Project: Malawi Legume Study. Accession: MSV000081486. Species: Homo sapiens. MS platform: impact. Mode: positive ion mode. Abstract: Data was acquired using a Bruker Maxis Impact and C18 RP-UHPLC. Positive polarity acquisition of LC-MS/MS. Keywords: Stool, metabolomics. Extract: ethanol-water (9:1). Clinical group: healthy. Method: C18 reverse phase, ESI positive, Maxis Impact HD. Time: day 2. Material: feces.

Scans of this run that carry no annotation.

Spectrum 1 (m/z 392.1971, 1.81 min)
| m/z | rel. int. |
|---|---|
| 171.113 | 25 |
| 185.089 | 16 |
| 199.114 | 23 |
| 203.104 | 100 |
| 204.112 | 24 |
| 290.141 | 19 |
| 296.161 | 22 |
| 319.112 | 15 |
| 355.185 | 17 |
| 383.197 | 48 |

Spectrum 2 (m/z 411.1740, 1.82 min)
| m/z | rel. int. |
|---|---|
| 165.165 | 10 |
| 182.069 | 12 |
| 220.090 | 13 |
| 251.088 | 11 |
| 349.135 | 10 |
| 364.131 | 10 |
| 389.165 | 16 |
| 390.155 | 17 |
| 401.180 | 11 |
| 411.173 | 100 |

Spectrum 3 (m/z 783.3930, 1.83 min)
| m/z | rel. int. |
|---|---|
| 171.109 | 8 |
| 199.109 | 35 |
| 203.102 | 15 |
| 204.087 | 9 |
| 296.165 | 16 |
| 361.187 | 8 |
| 366.137 | 11 |
| 387.191 | 19 |
| 585.298 | 10 |
| 783.390 | 100 |

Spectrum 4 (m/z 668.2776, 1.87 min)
| m/z | rel. int. |
|---|---|
| 126.055 | 24 |
| 188.073 | 60 |
| 204.087 | 24 |
| 302.117 | 65 |
| 319.141 | 85 |
| 498.246 | 19 |
| 522.222 | 100 |
| 523.222 | 43 |
| 622.025 | 29 |
| 668.270 | 80 |

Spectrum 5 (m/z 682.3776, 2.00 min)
| m/z | rel. int. |
|---|---|
| 141.099 | 20 |
| 170.103 | 14 |
| 197.129 | 18 |
| 217.115 | 17 |
| 337.117 | 21 |
| 365.137 | 18 |
| 365.222 | 17 |
| 400.479 | 15 |
| 622.012 | 17 |
| 682.377 | 100 |

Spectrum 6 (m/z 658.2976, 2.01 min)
| m/z | rel. int. |
|---|---|
| 91.040 | 29 |
| 138.056 | 96 |
| 168.067 | 38 |
| 199.112 | 20 |
| 204.086 | 40 |
| 217.120 | 58 |
| 314.170 | 81 |
| 366.000 | 21 |
| 366.144 | 100 |
| 585.325 | 30 |

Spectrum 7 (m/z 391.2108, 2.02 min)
| m/z | rel. int. |
|---|---|
| 169.096 | 8 |
| 171.113 | 18 |
| 181.097 | 10 |
| 187.109 | 100 |
| 188.113 | 10 |
| 199.109 | 26 |
| 201.125 | 21 |
| 229.121 | 19 |
| 355.203 | 11 |
| 367.199 | 22 |

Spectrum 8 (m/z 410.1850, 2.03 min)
| m/z | rel. int. |
|---|---|
| 129.101 | 9 |
| 146.125 | 7 |
| 229.119 | 11 |
| 274.116 | 12 |
| 281.133 | 7 |
| 294.104 | 7 |
| 296.111 | 7 |
| 379.103 | 9 |
| 390.199 | 10 |
| 410.188 | 100 |

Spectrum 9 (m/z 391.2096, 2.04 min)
| m/z | rel. int. |
|---|---|
| 102.058 | 9 |
| 181.102 | 11 |
| 182.102 | 11 |
| 187.108 | 100 |
| 188.113 | 23 |
| 199.109 | 33 |
| 201.125 | 22 |
| 229.119 | 45 |
| 367.195 | 42 |
| 391.212 | 10 |

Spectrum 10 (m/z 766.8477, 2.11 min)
| m/z | rel. int. |
|---|---|
| 138.056 | 84 |
| 168.060 | 23 |
| 186.075 | 26 |
| 204.089 | 100 |
| 325.188 | 23 |
| 366.143 | 69 |
| 385.204 | 51 |
| 386.211 | 23 |
| 429.193 | 27 |
| 512.192 | 24 |

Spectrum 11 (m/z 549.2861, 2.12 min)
| m/z | rel. int. |
|---|---|
| 171.079 | 23 |
| 189.088 | 15 |
| 201.126 | 50 |
| 260.125 | 15 |
| 419.724 | 34 |
| 420.221 | 28 |
| 420.734 | 15 |
| 455.247 | 31 |
| 455.755 | 19 |
| 549.287 | 100 |

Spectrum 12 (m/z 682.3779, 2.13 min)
| m/z | rel. int. |
|---|---|
| 169.132 | 19 |
| 197.125 | 16 |
| 204.085 | 18 |
| 217.123 | 40 |
| 314.172 | 100 |
| 315.173 | 18 |
| 366.149 | 15 |
| 369.213 | 21 |
| 510.294 | 14 |
| 682.373 | 86 |

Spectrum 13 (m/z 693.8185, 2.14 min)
| m/z | rel. int. |
|---|---|
| 126.058 | 34 |
| 138.054 | 100 |
| 168.066 | 48 |
| 186.075 | 39 |
| 204.085 | 56 |
| 288.156 | 19 |
| 366.137 | 80 |
| 385.209 | 46 |
| 486.251 | 18 |
| 656.362 | 37 |

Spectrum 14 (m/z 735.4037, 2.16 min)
| m/z | rel. int. |
|---|---|
| 141.104 | 18 |
| 204.092 | 10 |
| 266.152 | 32 |
| 266.194 | 16 |
| 274.140 | 11 |
| 365.221 | 16 |
| 366.137 | 10 |
| 371.195 | 100 |
| 372.200 | 11 |
| 735.404 | 64 |

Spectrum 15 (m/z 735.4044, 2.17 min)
| m/z | rel. int. |
|---|---|
| 138.055 | 12 |
| 169.102 | 23 |
| 171.117 | 12 |
| 266.149 | 11 |
| 274.138 | 15 |
| 294.180 | 17 |
| 365.222 | 17 |
| 371.192 | 100 |
| 372.197 | 23 |
| 735.404 | 81 |

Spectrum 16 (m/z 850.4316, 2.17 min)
| m/z | rel. int. |
|---|---|
| 169.097 | 20 |
| 266.155 | 20 |
| 274.097 | 11 |
| 365.218 | 11 |
| 366.138 | 12 |
| 389.168 | 35 |
| 434.279 | 10 |
| 486.219 | 100 |
| 487.232 | 14 |
| 850.433 | 95 |

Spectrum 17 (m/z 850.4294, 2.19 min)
| m/z | rel. int. |
|---|---|
| 169.097 | 19 |
| 171.117 | 9 |
| 204.086 | 15 |
| 266.150 | 22 |
| 337.228 | 9 |
| 365.214 | 11 |
| 389.169 | 15 |
| 486.222 | 100 |
| 487.219 | 20 |
| 850.433 | 82 |

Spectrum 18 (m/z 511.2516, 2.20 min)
| m/z | rel. int. |
|---|---|
| 126.055 | 21 |
| 138.056 | 19 |
| 144.066 | 40 |
| 171.113 | 20 |
| 186.077 | 55 |
| 204.088 | 97 |
| 205.090 | 21 |
| 288.164 | 21 |
| 385.210 | 100 |
| 386.219 | 18 |

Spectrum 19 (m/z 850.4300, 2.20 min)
| m/z | rel. int. |
|---|---|
| 126.053 | 11 |
| 141.102 | 13 |
| 169.099 | 22 |
| 204.090 | 12 |
| 266.149 | 39 |
| 389.173 | 21 |
| 390.165 | 12 |
| 486.223 | 94 |
| 487.226 | 22 |
| 850.427 | 100 |

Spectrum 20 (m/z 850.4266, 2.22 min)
| m/z | rel. int. |
|---|---|
| 142.107 | 14 |
| 168.067 | 19 |
| 169.097 | 16 |
| 169.134 | 15 |
| 204.090 | 16 |
| 337.225 | 20 |
| 389.164 | 22 |
| 486.223 | 100 |
| 487.229 | 17 |
| 850.431 | 71 |

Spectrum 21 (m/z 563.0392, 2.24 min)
| m/z | rel. int. |
|---|---|
| 108.043 | 2 |
| 271.032 | 6 |
| 292.956 | 3 |
| 293.015 | 100 |
| 294.020 | 11 |
| 295.011 | 11 |
| 295.119 | 2 |
| 311.022 | 4 |
| 345.002 | 2 |
| 363.012 | 3 |

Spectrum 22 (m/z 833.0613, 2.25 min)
| m/z | rel. int. |
|---|---|
| 126.055 | 1 |
| 271.029 | 2 |
| 293.015 | 100 |
| 294.016 | 12 |
| 295.012 | 9 |
| 311.026 | 8 |
| 563.038 | 18 |
| 564.040 | 3 |
| 565.033 | 3 |

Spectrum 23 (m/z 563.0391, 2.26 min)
| m/z | rel. int. |
|---|---|
| 156.009 | 2 |
| 199.115 | 2 |
| 204.092 | 3 |
| 271.033 | 6 |
| 292.873 | 2 |
| 293.015 | 100 |
| 294.016 | 14 |
| 295.013 | 13 |
| 311.028 | 7 |
| 323.656 | 2 |

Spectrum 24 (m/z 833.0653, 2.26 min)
| m/z | rel. int. |
|---|---|
| 138.053 | 6 |
| 144.069 | 5 |
| 293.015 | 100 |
| 294.016 | 21 |
| 294.181 | 4 |
| 295.011 | 10 |
| 311.018 | 4 |
| 334.040 | 4 |
| 563.035 | 15 |
| 565.038 | 4 |

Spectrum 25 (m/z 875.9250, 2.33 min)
| m/z | rel. int. |
|---|---|
| 138.056 | 15 |
| 144.067 | 13 |
| 186.078 | 32 |
| 204.087 | 100 |
| 480.249 | 10 |
| 682.339 | 10 |
| 774.389 | 9 |
| 774.884 | 12 |
| 775.391 | 9 |
| 875.923 | 20 |

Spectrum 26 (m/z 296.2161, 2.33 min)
| m/z | rel. int. |
|---|---|
| 116.071 | 9 |
| 120.081 | 15 |
| 141.083 | 9 |
| 151.088 | 11 |
| 158.124 | 18 |
| 170.065 | 9 |
| 197.999 | 10 |
| 232.219 | 10 |
| 238.173 | 11 |
| 296.212 | 100 |

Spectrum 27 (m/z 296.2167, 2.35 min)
| m/z | rel. int. |
|---|---|
| 84.058 | 4 |
| 116.074 | 8 |
| 125.020 | 5 |
| 158.113 | 12 |
| 179.040 | 5 |
| 211.971 | 6 |
| 213.998 | 5 |
| 256.192 | 6 |
| 275.260 | 4 |
| 296.218 | 100 |

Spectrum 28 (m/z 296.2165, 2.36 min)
| m/z | rel. int. |
|---|---|
| 98.978 | 3 |
| 120.082 | 7 |
| 158.121 | 15 |
| 179.018 | 4 |
| 215.003 | 4 |
| 219.080 | 4 |
| 227.043 | 4 |
| 238.177 | 4 |
| 271.038 | 4 |
| 296.215 | 100 |

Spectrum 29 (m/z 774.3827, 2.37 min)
| m/z | rel. int. |
|---|---|
| 138.057 | 31 |
| 171.120 | 21 |
| 203.103 | 100 |
| 204.089 | 22 |
| 387.187 | 35 |
| 581.297 | 12 |
| 682.344 | 28 |
| 765.388 | 14 |
| 765.883 | 13 |
| 774.385 | 34 |

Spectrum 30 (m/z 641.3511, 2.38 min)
| m/z | rel. int. |
|---|---|
| 199.111 | 21 |
| 201.126 | 16 |
| 215.139 | 100 |
| 216.149 | 12 |
| 217.077 | 10 |
| 217.147 | 11 |
| 409.883 | 11 |
| 413.234 | 23 |
| 414.238 | 10 |
| 641.360 | 59 |
